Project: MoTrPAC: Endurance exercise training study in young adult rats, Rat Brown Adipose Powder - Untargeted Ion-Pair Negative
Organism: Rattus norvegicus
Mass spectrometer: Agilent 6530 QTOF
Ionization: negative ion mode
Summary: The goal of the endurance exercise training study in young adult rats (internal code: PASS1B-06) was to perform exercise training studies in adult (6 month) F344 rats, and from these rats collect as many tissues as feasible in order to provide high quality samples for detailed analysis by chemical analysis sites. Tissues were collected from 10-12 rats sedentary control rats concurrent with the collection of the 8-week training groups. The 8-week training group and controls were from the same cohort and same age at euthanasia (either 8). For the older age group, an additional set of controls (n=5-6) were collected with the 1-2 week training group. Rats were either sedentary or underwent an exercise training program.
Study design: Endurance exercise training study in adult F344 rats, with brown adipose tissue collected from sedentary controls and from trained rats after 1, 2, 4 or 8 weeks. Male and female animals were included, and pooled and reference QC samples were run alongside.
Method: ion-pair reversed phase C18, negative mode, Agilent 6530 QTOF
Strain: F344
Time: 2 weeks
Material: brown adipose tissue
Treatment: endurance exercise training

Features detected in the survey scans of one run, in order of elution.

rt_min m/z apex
6.65 381.009 5.7e3
6.65 381.036 4.0e3
6.65 315.096 3.8e3
6.65 374.991 3.4e3
6.65 445.068 3.4e3
6.65 99.926 3.3e3
6.65 391.081 3.2e3
6.65 92.929 3.1e3
6.65 367.089 3.1e3
6.65 307.068 2.6e3
6.65 263.036 2.4e3
6.65 481.029 2.4e3
6.65 417.011 2.3e3
6.65 100.934 2.3e3
6.65 405.041 2.2e3
6.65 511.157 2.1e3
6.66 299.007 8.2e3
6.66 443.075 7.1e3
6.66 59.015 7.1e3
6.66 300.040 4.9e3
6.66 423.008 4.6e3
6.66 398.982 3.8e3
6.66 346.296 3.5e3
6.66 349.053 2.9e3
6.66 520.999 2.2e3
6.66 310.203 2.0e3
6.68 283.021 4.6e3
6.68 432.984 3.9e3
6.68 457.053 3.3e3
6.68 385.048 2.9e3
6.68 514.984 2.7e3
6.68 401.021 2.6e3
6.68 1037.944 2.1e3
6.70 350.978 9.2e3
6.70 253.010 9.1e3
6.70 268.979 8.1e3
6.70 484.960 7.1e3
6.70 297.037 6.0e3
6.70 290.965 6.0e3
6.70 550.996 5.0e3
